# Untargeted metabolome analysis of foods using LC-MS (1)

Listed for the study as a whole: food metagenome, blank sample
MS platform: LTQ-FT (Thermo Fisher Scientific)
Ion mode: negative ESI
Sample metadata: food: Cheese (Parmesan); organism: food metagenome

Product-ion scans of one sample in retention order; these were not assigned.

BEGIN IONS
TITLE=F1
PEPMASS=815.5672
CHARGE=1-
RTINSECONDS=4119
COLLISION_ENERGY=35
407.364 100
END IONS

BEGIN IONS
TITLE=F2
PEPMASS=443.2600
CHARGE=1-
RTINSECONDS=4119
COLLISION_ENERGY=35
407.386 100
END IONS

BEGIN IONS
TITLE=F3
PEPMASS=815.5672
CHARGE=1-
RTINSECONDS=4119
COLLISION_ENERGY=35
407.373 100
408.374 24
END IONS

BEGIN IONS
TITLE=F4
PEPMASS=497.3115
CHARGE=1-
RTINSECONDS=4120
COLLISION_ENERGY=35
407.394 100
461.162 19
462.152 18
355.419 16
451.326 13
453.463 7
479.145 5
459.358 4
480.265 4
426.024 2
460.195 2
454.536 2
END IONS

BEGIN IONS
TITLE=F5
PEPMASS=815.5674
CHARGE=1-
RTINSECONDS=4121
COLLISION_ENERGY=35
407.425 100
END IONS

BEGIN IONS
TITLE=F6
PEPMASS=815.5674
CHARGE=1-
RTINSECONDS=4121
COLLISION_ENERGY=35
407.366 100
408.462 18
END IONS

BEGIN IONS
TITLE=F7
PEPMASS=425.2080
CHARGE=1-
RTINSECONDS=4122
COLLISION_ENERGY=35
163.969 100
260.232 78
199.129 45
294.168 30
242.207 26
381.351 22
146.998 19
250.243 12
363.376 10
277.284 9
311.190 8
276.147 7
130.111 6
200.089 5
198.242 3
407.173 3
165.203 2
289.039 2
216.187 2
END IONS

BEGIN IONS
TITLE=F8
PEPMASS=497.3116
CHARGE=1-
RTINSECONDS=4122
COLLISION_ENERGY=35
407.402 100
461.287 10
451.193 9
459.249 6
462.239 6
452.421 3
371.281 3
479.294 3
453.405 3
386.389 3
END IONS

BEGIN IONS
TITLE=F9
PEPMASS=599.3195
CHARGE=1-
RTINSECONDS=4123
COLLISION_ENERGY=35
284.323 100
283.321 59
420.372 59
315.089 46
240.997 43
316.171 23
419.244 19
241.987 12
285.297 12
421.357 8
223.014 4
243.096 3
317.126 3
438.296 2
259.054 2
END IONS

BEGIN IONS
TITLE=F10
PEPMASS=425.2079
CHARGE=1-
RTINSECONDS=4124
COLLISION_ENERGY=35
164.032 100
260.253 66
294.164 37
242.135 32
199.174 26
250.223 18
363.321 18
381.366 17
146.933 17
277.215 13
276.098 7
311.240 6
130.070 6
200.218 3
407.489 3
226.953 2
198.217 2
END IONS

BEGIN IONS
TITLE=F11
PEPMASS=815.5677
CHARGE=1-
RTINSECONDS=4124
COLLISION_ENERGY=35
407.365 100
408.455 28
END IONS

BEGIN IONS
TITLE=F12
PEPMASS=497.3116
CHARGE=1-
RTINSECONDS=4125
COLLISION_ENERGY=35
407.441 100
461.373 16
462.232 11
451.194 10
355.440 7
479.345 7
453.052 5
END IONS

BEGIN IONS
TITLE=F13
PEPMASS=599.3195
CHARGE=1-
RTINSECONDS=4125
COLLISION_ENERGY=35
284.265 100
283.346 63
420.306 52
241.017 38
315.058 38
316.130 20
419.428 19
242.085 12
421.402 6
317.164 5
END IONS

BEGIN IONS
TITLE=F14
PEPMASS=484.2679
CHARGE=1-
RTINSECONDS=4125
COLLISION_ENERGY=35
424.312 100
448.184 18
END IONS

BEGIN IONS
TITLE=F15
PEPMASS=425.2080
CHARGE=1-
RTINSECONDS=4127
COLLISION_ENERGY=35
164.004 100
260.036 95
294.197 39
242.153 33
146.996 21
199.184 20
250.122 19
381.243 19
363.262 16
277.220 14
276.193 11
311.253 10
130.043 6
407.253 3
267.194 2
216.194 2
227.106 2
200.174 2
END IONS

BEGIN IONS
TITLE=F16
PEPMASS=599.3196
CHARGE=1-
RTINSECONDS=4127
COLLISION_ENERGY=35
284.326 100
420.314 61
283.330 48
241.059 33
315.075 31
316.097 22
419.434 20
241.953 13
421.276 5
317.087 5
222.941 3
242.967 3
333.067 3
END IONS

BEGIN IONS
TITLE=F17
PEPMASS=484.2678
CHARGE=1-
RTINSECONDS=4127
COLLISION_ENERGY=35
424.312 100
448.115 18
END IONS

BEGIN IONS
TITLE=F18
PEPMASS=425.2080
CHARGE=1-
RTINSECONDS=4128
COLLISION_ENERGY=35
163.997 100
260.105 72
294.110 40
242.087 26
261.218 16
250.229 15
146.980 15
381.302 15
164.985 12
277.176 10
363.292 9
130.104 8
295.077 8
259.223 8
311.246 6
276.144 6
147.955 4
243.138 4
251.246 4
382.311 4
200.164 4
216.248 4
END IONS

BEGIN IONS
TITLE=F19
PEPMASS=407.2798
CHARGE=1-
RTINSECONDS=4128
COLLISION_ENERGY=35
344.362 100
346.348 88
345.386 54
347.409 38
354.346 26
290.294 24
373.328 12
372.414 10
329.359 10
328.328 9
289.293 9
342.652 7
390.463 7
365.068 7
391.359 6
252.224 6
327.354 6
291.257 5
364.004 4
352.212 3
367.188 3
251.117 3
END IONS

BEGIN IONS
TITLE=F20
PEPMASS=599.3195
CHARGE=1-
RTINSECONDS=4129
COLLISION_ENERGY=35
283.308 100
419.301 47
315.172 38
240.999 31
420.409 9
222.986 4
316.206 4
END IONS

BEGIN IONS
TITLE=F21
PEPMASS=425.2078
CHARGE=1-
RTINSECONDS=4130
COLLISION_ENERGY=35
164.022 100
260.072 83
294.090 40
242.085 29
146.878 21
261.184 20
381.312 19
277.246 15
250.166 15
295.118 13
276.145 13
164.974 10
130.097 9
363.414 9
311.236 7
243.163 5
382.431 5
251.176 5
364.287 4
278.213 4
390.182 4
216.109 3
END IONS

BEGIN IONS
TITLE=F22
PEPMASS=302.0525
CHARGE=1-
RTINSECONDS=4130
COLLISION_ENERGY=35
257.979 100
210.125 72
283.262 58
150.009 42
284.210 19
197.944 15
141.142 4
214.085 4
235.266 3
168.951 3
155.082 3
241.096 2
225.174 2
END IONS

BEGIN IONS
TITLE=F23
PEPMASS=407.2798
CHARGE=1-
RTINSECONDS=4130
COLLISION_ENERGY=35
344.314 100
346.340 81
345.425 47
347.396 33
354.319 20
290.275 19
343.321 17
328.261 17
326.375 12
390.401 9
355.351 9
289.224 8
327.284 7
373.310 6
251.149 6
363.885 5
291.248 4
342.329 4
352.395 3
325.382 3
362.746 3
334.178 2
END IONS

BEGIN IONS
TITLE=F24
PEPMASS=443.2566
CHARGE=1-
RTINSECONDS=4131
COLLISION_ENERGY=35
407.348 100
409.375 27
408.383 21
427.269 12
401.204 12
426.234 6
391.116 5
339.182 4
360.089 4
316.081 3
399.372 3
410.312 3
341.296 3
355.286 3
327.257 3
329.127 3
357.358 2
435.397 2
417.157 2
232.755 2
373.300 2
END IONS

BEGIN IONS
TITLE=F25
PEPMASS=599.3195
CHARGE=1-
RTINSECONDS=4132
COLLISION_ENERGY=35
419.364 100
315.096 77
241.072 71
222.987 6
437.364 4
333.141 3
END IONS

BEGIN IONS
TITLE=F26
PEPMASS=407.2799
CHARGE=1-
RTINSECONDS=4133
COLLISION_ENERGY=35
343.379 100
345.387 92
289.243 22
353.375 21
327.296 18
389.280 12
371.419 11
325.258 11
341.417 5
387.368 4
363.302 3
351.335 2
369.439 2
END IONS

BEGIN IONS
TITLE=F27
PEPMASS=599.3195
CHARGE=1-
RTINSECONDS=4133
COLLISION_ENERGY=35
283.307 100
419.311 50
315.073 47
241.098 41
420.290 7
316.052 4
242.155 3
223.043 3
END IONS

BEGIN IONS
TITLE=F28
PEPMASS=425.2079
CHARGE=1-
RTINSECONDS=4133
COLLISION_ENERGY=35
164.069 100
260.140 79
294.125 48
242.127 22
147.068 18
381.233 16
250.179 14
261.213 13
165.077 12
277.161 12
295.205 10
276.077 10
130.093 9
363.236 7
311.261 7
243.201 5
251.092 4
382.355 4
216.251 3
278.227 3
407.418 2
312.205 2
END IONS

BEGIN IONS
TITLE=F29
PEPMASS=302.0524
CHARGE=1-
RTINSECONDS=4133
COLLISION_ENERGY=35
257.979 100
283.262 91
210.021 59
150.024 45
284.213 21
255.318 20
197.862 11
265.232 8
253.214 7
254.196 6
237.265 5
197.117 4
143.910 3
142.958 3
166.026 3
239.170 3
297.365 3
138.983 3
243.265 2
116.103 2
213.928 2
140.083 2
END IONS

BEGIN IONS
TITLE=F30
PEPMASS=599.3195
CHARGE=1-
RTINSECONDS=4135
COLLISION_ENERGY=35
283.299 100
419.289 45
315.175 38
241.035 33
222.983 4
END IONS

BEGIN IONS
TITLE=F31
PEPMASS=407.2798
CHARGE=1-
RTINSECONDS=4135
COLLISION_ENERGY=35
343.316 100
345.363 87
289.236 25
353.368 21
327.311 17
325.290 14
371.286 14
389.441 11
251.282 10
341.350 5
346.317 5
323.289 3
388.839 2
END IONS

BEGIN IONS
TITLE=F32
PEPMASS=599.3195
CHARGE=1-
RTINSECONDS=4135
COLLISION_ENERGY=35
283.312 100
419.318 51
315.074 37
241.084 36
420.287 10
223.065 3
316.204 2
END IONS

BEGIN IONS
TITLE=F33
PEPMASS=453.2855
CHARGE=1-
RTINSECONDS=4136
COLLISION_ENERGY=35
407.416 100
200.823 4
409.334 2
END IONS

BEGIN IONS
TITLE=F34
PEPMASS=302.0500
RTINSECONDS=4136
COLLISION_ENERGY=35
283.304 100
257.951 86
210.051 41
149.992 32
281.259 18
284.222 15
256.324 10
166.054 5
253.721 4
213.963 4
144.042 4
99.853 4
221.240 4
141.124 3
225.239 3
263.878 3
263.162 3
155.100 2
279.246 2
250.939 2
END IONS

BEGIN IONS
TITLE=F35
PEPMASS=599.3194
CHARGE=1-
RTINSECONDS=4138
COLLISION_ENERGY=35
283.304 100
419.354 40
315.147 32
241.082 28
222.958 3
END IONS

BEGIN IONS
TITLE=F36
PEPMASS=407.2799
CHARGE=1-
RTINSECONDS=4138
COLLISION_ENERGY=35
343.295 100
345.324 80
289.283 25
353.334 24
325.323 12
327.373 12
389.280 11
371.307 9
341.386 6
251.283 6
362.916 5
346.383 3
369.283 2
END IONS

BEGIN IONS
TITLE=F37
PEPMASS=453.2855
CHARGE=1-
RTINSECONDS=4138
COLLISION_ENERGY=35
407.443 100
200.882 3
435.260 2
END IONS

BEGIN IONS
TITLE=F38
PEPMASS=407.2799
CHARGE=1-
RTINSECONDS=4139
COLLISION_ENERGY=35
344.347 100
346.368 83
343.372 76
345.334 70
354.400 22
353.430 17
289.306 17
326.350 17
372.368 16
390.327 11
325.261 9
389.457 8
371.331 7
342.714 7
251.262 7
341.327 6
252.312 5
362.145 4
352.251 3
347.381 3
145.143 3
370.180 2
END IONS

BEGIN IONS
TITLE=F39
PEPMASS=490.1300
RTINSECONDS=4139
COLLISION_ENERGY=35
454.309 100
446.354 5
472.028 5
453.663 4
164.056 4
452.364 3
277.160 3
455.347 3
443.280 2
356.131 2
END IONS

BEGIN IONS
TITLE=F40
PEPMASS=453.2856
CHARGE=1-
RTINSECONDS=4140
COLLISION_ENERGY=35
407.352 100
200.841 6
439.188 3
410.399 2
435.772 2
END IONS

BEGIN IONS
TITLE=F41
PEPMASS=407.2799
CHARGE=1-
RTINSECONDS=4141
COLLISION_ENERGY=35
344.330 100
346.315 100
343.331 50
345.335 42
372.287 23
289.332 22
290.287 22
389.878 12
326.339 12
353.731 12
325.319 9
364.069 8
342.418 6
371.178 6
336.334 4
217.214 4
313.314 3
388.463 2
334.302 2
311.000 2
355.430 2
316.284 2
END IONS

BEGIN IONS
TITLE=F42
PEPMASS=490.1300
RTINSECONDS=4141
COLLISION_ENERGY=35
454.262 100
452.253 4
164.132 4
443.482 4
293.302 3
428.480 2
446.323 2
472.117 2
END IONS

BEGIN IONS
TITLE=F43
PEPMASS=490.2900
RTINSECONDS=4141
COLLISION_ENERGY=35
454.245 100
455.299 13
446.495 6
163.934 6
241.966 3
315.230 3
417.829 3
243.007 2
END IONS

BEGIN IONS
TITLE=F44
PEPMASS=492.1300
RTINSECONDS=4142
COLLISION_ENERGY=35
456.234 100
454.226 33
455.233 12
446.300 8
295.285 4
474.129 3
445.468 3
163.964 3
429.133 3
317.202 3
457.248 2
441.333 2
END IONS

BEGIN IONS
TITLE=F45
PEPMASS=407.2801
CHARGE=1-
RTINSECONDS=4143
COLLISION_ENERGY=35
343.293 100
344.396 97
346.419 50
327.344 26
372.194 25
353.266 22
390.437 21
289.311 16
290.271 15
145.088 13
363.221 12
328.405 11
251.267 11
364.132 11
371.335 10
388.785 9
325.382 9
326.294 8
252.276 6
352.234 6
389.467 5
362.302 4
END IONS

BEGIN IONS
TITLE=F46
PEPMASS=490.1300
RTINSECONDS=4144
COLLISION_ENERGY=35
454.211 100
471.390 4
446.337 3
242.068 2
455.371 2
429.220 2
END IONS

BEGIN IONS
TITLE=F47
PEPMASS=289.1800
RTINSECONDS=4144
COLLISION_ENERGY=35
271.197 100
273.301 4
END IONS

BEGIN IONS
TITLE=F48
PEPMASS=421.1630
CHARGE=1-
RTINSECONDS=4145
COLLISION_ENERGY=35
193.173 100
227.021 18
385.105 9
329.178 9
377.364 8
375.317 7
357.265 6
402.817 6
359.399 5
153.045 5
405.367 4
341.227 4
245.153 4
125.140 3
347.145 3
415.495 2
213.978 2
END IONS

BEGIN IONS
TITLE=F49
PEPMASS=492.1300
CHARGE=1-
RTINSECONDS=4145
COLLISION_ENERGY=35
456.216 100
454.261 59
455.256 19
457.112 5
445.435 4
446.250 4
473.725 3
428.396 2
295.366 2
323.065 2
377.991 2
END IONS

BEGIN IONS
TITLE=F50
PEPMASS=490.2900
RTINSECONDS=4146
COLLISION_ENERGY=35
454.204 100
455.297 10
452.222 6
446.366 4
444.067 3
164.147 3
277.183 2
242.202 2
END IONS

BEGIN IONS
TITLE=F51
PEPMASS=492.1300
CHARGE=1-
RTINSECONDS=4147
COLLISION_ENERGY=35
456.262 100
454.229 56
455.398 19
238.285 6
446.384 5
407.052 3
457.377 3
474.142 2
243.245 2
477.116 2
END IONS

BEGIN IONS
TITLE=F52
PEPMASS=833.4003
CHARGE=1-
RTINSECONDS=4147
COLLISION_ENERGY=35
787.270 100
464.567 19
500.337 16
769.295 16
679.971 14
490.776 11
772.901 10
753.321 9
716.107 7
745.968 6
796.332 4
814.330 3
811.432 2
END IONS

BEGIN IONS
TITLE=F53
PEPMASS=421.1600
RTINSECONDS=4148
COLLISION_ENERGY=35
193.131 100
227.008 12
375.062 11
152.966 9
403.436 5
377.097 4
353.086 4
328.810 4
349.237 4
284.288 3
402.456 3
386.190 3
385.448 3
391.414 2
363.883 2
399.411 2
END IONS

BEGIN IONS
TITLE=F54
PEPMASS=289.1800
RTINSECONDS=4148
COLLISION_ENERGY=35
271.252 100
273.190 3
END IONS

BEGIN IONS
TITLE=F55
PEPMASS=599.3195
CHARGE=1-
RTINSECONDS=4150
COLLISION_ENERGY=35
284.277 100
283.350 57
420.337 52
315.107 49
241.059 29
419.359 26
316.210 19
242.107 14
421.294 9
285.307 9
243.125 5
222.954 5
317.258 3
END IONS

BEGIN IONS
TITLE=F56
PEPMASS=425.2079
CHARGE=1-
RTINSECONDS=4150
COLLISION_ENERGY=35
294.143 100
164.091 82
260.278 82
381.362 21
130.090 18
276.124 16
242.047 16
147.101 13
250.108 12
277.295 10
407.657 8
363.294 6
390.035 6
145.183 5
353.414 3
338.327 3
297.369 3
225.233 3
289.094 2
365.389 2
171.020 2
END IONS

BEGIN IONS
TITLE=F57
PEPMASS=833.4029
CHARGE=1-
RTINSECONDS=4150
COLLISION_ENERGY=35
787.182 100
699.457 16
559.644 14
758.832 10
369.180 9
814.994 8
689.482 7
446.328 6
540.929 5
769.947 3
795.151 3
788.451 3
466.174 3
744.534 2
388.916 2
END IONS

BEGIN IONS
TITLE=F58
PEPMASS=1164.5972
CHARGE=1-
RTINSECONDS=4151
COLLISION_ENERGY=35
1146.651 100
999.466 29
788.428 24
789.597 15
674.397 13
770.382 9
733.513 7
955.549 6
489.325 5
936.485 5
804.670 4
715.357 4
745.323 2
1144.702 2
576.110 2
1003.000 2
END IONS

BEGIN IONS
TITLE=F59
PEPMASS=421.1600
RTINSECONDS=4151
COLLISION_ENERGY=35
193.181 100
227.029 17
245.069 8
385.204 6
383.380 6
153.004 6
341.287 4
386.067 4
389.073 4
393.088 3
402.151 2
END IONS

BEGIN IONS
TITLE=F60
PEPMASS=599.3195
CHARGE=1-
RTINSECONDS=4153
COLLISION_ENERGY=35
284.288 100
283.318 68
420.445 62
315.074 44
241.050 43
419.425 24
316.099 22
242.069 13
421.418 9
222.927 6
243.078 5
317.207 4
334.329 2
END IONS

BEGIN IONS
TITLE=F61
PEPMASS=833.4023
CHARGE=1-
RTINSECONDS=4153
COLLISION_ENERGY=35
787.399 100
786.660 32
797.103 11
764.822 9
559.209 9
815.697 7
560.247 6
814.958 5
488.410 4
774.530 4
805.967 4
716.055 2
626.645 2
454.202 2
829.653 2
END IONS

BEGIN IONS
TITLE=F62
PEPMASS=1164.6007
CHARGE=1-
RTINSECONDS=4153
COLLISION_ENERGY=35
1146.631 100
999.478 39
788.524 24
955.431 16
789.437 10
489.243 8
374.429 8
733.557 6
674.542 5
1102.696 5
715.608 4
918.450 4
1018.371 3
770.720 3
1050.125 2
910.934 2
838.985 2
348.682 2
END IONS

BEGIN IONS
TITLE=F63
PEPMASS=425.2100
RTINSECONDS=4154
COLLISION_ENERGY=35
164.060 100
294.109 70
260.210 68
389.258 27
407.255 24
381.385 19
335.125 17
146.855 14
199.177 14
242.080 14
371.305 10
227.282 8
380.357 8
130.068 7
259.235 6
249.749 6
297.259 6
363.353 5
277.173 5
197.161 5
416.335 5
337.362 5
END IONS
